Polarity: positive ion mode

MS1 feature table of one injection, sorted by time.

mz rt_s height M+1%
797.496 223 6.2e3 63
199.188 223 4.5e3 -
539.329 223 3.7e3 74
591.316 224 3.5e4 30
552.353 224 7.5e3 91
819.507 224 4.6e3 82
554.003 224 3.8e3 74
913.240 224 5.4e3 -
912.989 224 5.2e3 95
337.227 225 1.4e4 24
841.520 225 4.9e3 92
568.679 225 3.9e3 87
567.028 225 8.9e3 84
272.933 225 9.4e3 -
264.121 225 5.2e3 -
81.521 226 1.1e4 -
581.703 226 9.5e3 75
326.085 226 4.8e3 -
863.534 226 4.1e3 88
761.913 227 2.9e4 5
914.094 227 2.8e4 7
914.297 227 2.6e4 -
913.894 227 2.4e4 21
761.745 227 2.3e4 107
762.249 227 1.8e4 -
914.494 227 1.8e4 -
761.580 227 1.2e4 45
914.696 227 9.6e3 -
596.377 227 8.8e3 92
913.692 227 7.7e3 -
768.241 227 5.3e3 79
768.071 227 4.4e3 106
885.549 227 4.3e3 83
921.482 227 4.1e3 -
279.092 227 8.0e3 24
921.678 227 6.4e3 -
921.886 227 6.1e3 -
385.147 228 1.5e4 16
611.052 228 8.2e3 95
142.976 228 2.2e4 -
124.086 228 5.2e3 -
612.707 228 3.9e3 95
158.961 228 5.6e3 -
625.730 229 8.0e3 91
126.989 229 4.4e3 -
640.404 229 7.6e3 105
657.828 230 1.0e4 65
844.050 230 5.0e3 -
758.567 230 4.9e3 -
668.811 230 4.1e3 71
951.586 230 3.8e3 90
676.798 230 1.5e4 60
231.907 230 5.8e3 -
844.251 230 5.6e3 -
844.454 230 4.3e3 -
655.081 230 7.5e3 96
282.907 230 4.0e3 -
669.756 231 6.7e3 96
130.967 231 1.5e4 -
684.430 232 6.5e3 100
517.832 232 4.7e3 54
518.082 232 3.9e3 -
685.098 232 3.7e3 -
699.106 232 5.9e3 112
231.910 232 5.7e3 -
529.090 232 5.5e3 -
528.838 232 4.9e3 69
530.081 232 3.8e3 50
539.845 233 6.4e3 61
541.335 233 3.8e3 -
540.096 233 6.9e3 -
713.782 233 6.7e3 101
714.719 233 6.6e3 102
282.903 233 3.9e3 -
552.342 234 4.2e3 -
551.103 234 7.1e3 -
550.851 234 6.0e3 73
728.457 234 5.4e3 111
552.091 234 3.8e3 85
562.110 235 9.5e3 -
561.858 235 7.5e3 -
743.132 235 6.5e3 102
563.100 235 4.8e3 78
563.347 235 4.8e3 40
761.584 235 3.9e3 -
573.117 235 1.1e4 -
572.864 235 8.7e3 74
757.806 235 6.3e3 103
574.353 235 6.0e3 35
574.106 235 5.0e3 85
584.624 236 3.9e3 -
584.122 236 1.3e4 -
583.872 236 9.6e3 82
585.361 236 7.1e3 34
585.110 236 6.1e3 73
772.482 236 6.8e3 126
908.739 236 3.8e3 88
908.992 236 3.7e3 -
595.129 236 1.5e4 -
594.878 236 1.1e4 84
596.367 236 8.3e3 -
596.116 236 7.2e3 95
787.157 236 6.9e3 125
782.567 236 6.4e3 -
786.600 236 6.2e3 50
595.629 236 5.1e3 -
590.872 236 3.8e3 -
601.627 237 3.7e3 82
606.138 237 1.9e4 -
605.886 237 1.5e4 85
760.583 237 1.1e4 -
607.375 237 1.0e4 -
607.124 237 8.4e3 89
801.835 237 7.1e3 127
606.638 237 6.1e3 -
601.877 237 4.6e3 -
803.487 237 3.9e3 126
818.162 237 4.9e3 89
617.142 238 2.2e4 -
616.891 238 1.7e4 90
617.391 238 1.5e4 -
618.379 238 1.2e4 29
618.131 238 1.0e4 86
816.509 238 9.3e3 127
617.643 238 8.2e3 -
612.885 238 5.1e3 -
612.635 238 4.0e3 97
628.150 238 2.9e4 -
629.137 238 1.2e4 85
272.936 238 8.3e3 -
623.892 238 6.6e3 -
629.891 238 5.2e3 -
619.627 238 5.0e3 -
507.116 238 4.9e3 -
506.916 238 4.3e3 -
627.899 238 2.1e4 94
629.387 238 1.4e4 -
831.186 238 1.0e4 137
628.651 238 8.8e3 -
832.838 238 5.3e3 125
506.126 238 4.9e3 -
623.646 238 4.7e3 85
630.884 238 4.0e3 -
784.582 238 4.0e3 -
639.157 239 3.9e4 -
638.904 239 2.7e4 91
640.394 239 1.8e4 -
845.858 239 1.3e4 126
639.657 239 1.3e4 -
514.931 239 8.8e3 -
634.898 239 7.6e3 44
847.510 239 7.2e3 104
514.731 239 7.1e3 -
515.133 239 6.9e3 -
640.896 239 6.5e3 -
634.649 239 5.7e3 86
630.634 239 5.7e3 -
516.124 239 5.0e3 -
511.525 239 5.0e3 -
761.590 239 4.4e3 -
640.146 239 1.4e4 94
515.922 239 8.8e3 -
641.642 239 7.2e3 -
515.724 239 7.0e3 -
645.652 239 6.8e3 93
257.975 239 5.1e3 -
516.917 239 3.8e3 -
650.161 239 4.7e4 -
649.911 239 3.4e4 108
651.402 239 2.3e4 36
651.152 239 1.7e4 96
650.662 239 1.7e4 -
860.535 239 1.6e4 130
523.737 239 1.3e4 -
524.725 239 1.2e4 -
523.534 239 1.2e4 -
523.937 239 1.1e4 -
645.905 239 9.9e3 41
652.651 239 9.6e3 -
862.189 239 8.2e3 120
524.928 239 7.9e3 -
651.901 239 7.9e3 102
520.331 239 6.9e3 -
520.129 239 5.2e3 -
524.137 239 5.1e3 -
641.892 239 5.0e3 -
521.319 239 4.9e3 -
520.533 239 4.8e3 -
521.120 239 4.5e3 -
525.128 239 4.0e3 -
533.734 240 1.3e4 -
524.526 240 1.1e4 -
662.910 240 9.6e3 -
656.659 240 7.3e3 102
528.934 240 7.3e3 -
529.926 240 5.3e3 -
525.926 240 4.5e3 -
525.522 240 4.4e3 -
660.918 240 3.9e4 100
662.406 240 2.8e4 -
